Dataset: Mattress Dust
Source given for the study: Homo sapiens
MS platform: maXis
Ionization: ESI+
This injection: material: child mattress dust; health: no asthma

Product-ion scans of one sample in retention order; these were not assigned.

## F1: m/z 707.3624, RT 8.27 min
707.3622/100|587.4106/6|607.4302/4|605.4155/2|606.4365/2

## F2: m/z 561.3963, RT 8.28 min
561.3961/100|512.3229/7

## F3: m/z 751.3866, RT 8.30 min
751.3853/100|651.4568/4|631.4329/4|649.4469/3

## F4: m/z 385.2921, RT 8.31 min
385.2910/100|310.3090/19|311.3117/5

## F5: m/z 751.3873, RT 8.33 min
751.3865/100|749.4982/3

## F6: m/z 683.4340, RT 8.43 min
683.4331/100|597.3287/2

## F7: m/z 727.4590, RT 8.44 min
727.4590/100

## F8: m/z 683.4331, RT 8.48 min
683.4321/100

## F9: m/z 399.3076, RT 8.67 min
399.3080/100|324.3259/17|310.3127/6|325.3290/6|340.3521/4|309.2805/4|397.2967/3

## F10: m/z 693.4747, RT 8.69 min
693.4747/100

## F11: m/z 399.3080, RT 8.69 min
324.3260/100|399.3077/32|325.3293/27|326.3313/4

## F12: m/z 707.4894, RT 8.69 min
707.4903/100

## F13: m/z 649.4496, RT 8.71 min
649.4495/100

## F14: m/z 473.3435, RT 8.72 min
473.3443/100|189.0410/5

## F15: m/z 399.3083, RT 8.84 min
399.3081/100|324.3254/82|325.3281/28|326.3316/4

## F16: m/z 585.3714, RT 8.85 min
585.3708/100|582.8671/8|177.1119/7|144.0780/7|166.0880/5|385.1712/5|333.1892/5

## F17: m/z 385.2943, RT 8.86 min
385.2933/100|324.3265/3|298.3468/1|134.1173/1|383.3979/1|325.3292/1|132.1031/1

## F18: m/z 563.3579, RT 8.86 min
563.3564/100|561.3951/33|177.1125/6|333.1896/5|166.0906/4|560.8485/4|144.0788/3|133.0865/3|377.2140/2

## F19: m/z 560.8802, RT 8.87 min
144.0764/100|177.1125/81|378.2154/71|551.2875/70

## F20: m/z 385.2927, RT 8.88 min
385.2924/100|324.3251/6|134.1183/5|298.3461/4|299.3499/2|383.3990/2|325.3326/2

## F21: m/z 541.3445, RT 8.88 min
541.3448/100|133.0852/4|144.0768/3|177.1118/3|289.1593/3|377.2124/3|166.0884/3|283.2599/2|333.1858/2|538.3327/2|538.8337/2|261.1323/2|340.3137/2|131.0724/1|419.2212/1

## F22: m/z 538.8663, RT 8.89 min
133.0853/100|333.1907/73|177.1129/61|377.2147/42|166.0897/36|277.0934/32|221.1428/32|421.2328/31|375.1994/30|144.0798/26|283.2638/26|134.0891/24

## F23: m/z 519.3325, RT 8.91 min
519.3331/100|517.3727/10|177.1122/4|133.0876/3|377.2163/3|516.8199/3|166.0915/3|516.3193/3|144.0807/3|162.9902/2|481.2582/2|289.1676/2|178.1180/2|334.1909/1|333.1845/1|331.1670/1|199.0936/1|378.2129/1|374.2339/1|221.1379/1

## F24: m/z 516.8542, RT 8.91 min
144.0766/100|333.1865/86|133.0869/80|377.2139/71|177.1126/63|289.1611/50|399.2661/44|134.0874/38|166.0926/31|507.2793/29|481.2610/27|188.1030/26

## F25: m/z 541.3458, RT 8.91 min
541.3439/100|215.1324/8|133.0871/6|283.2605/6|340.3251/4|289.1581/4|144.0801/4|221.1409/3|377.2097/3|333.1914/3

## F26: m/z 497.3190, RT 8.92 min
497.3194/100|289.1642/5|333.1906/4|494.3098/3|494.8097/3|177.1146/3|144.0757/3|133.0866/3|427.2080/2|377.2233/2|166.0939/2|419.2278/2|218.0939/2|420.2210/2|428.2099/2|429.2024/2

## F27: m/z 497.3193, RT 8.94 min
497.3188/100|494.2996/5|133.0856/4|333.1895/4|144.0785/3|377.2135/3|494.8130/3|481.2655/3|428.2081/3|177.1105/3|419.2285/2|427.2110/2|166.0888/2|399.2727/2|495.3155/2|334.1933/1|331.1775/1

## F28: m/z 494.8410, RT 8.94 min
133.0853/100|177.1122/96|427.2102/87|144.0757/80|333.1888/70|166.0900/69|289.1613/39|377.2086/36|221.1412/33|481.2657/33|413.2907/30|277.0954/25|375.1992/25|419.2327/22|217.0999/21|428.2176/21|117.0908/20

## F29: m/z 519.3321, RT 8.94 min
519.3322/100|517.3697/17|162.9917/14|359.2073/9|377.2146/7|289.1673/6|144.0763/6|282.2767/5|375.2184/5|516.8221/5|133.0877/5

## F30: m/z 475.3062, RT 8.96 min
475.3062/100|473.3442/8|472.2987/7|133.0858/6|472.7943/4|289.1615/3|144.0762/3|233.0693/2|473.3036/2|177.1135/2|102.0701/2|333.1889/2|377.2123/2|463.2558/2|166.0862/1|450.7756/1

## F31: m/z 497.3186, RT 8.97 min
497.3166/100|333.1880/6|428.2103/5|494.3115/4|494.8163/4|427.2104/4

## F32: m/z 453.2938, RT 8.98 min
453.2926/100|333.1892/6|177.1122/5|451.2856/5|450.2813/4|133.0873/4|450.7795/4|184.0424/2|277.0963/2|375.1989/2|437.2426/2|193.0533/2

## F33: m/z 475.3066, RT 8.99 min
475.3044/100|473.3423/21|144.0785/7|133.0868/7|472.2946/7|333.1882/5|177.1149/5|289.1582/5|472.7920/4

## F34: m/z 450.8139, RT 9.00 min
133.0856/100|177.1119/95|437.2362/77|144.0760/61|289.1584/59|321.1174/58

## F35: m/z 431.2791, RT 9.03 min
311.2941/100|431.2786/36|312.3004/26|429.3179/21|428.7714/5|313.2998/5

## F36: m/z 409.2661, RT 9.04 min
409.2654/100|301.2103/65|189.0461/48|406.7604/48|407.2702/45

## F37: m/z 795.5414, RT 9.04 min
795.5430/100

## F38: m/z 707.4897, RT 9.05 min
707.4891/100

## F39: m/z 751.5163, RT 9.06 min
751.5155/100|751.2594/1

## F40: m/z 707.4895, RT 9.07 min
707.4908/100
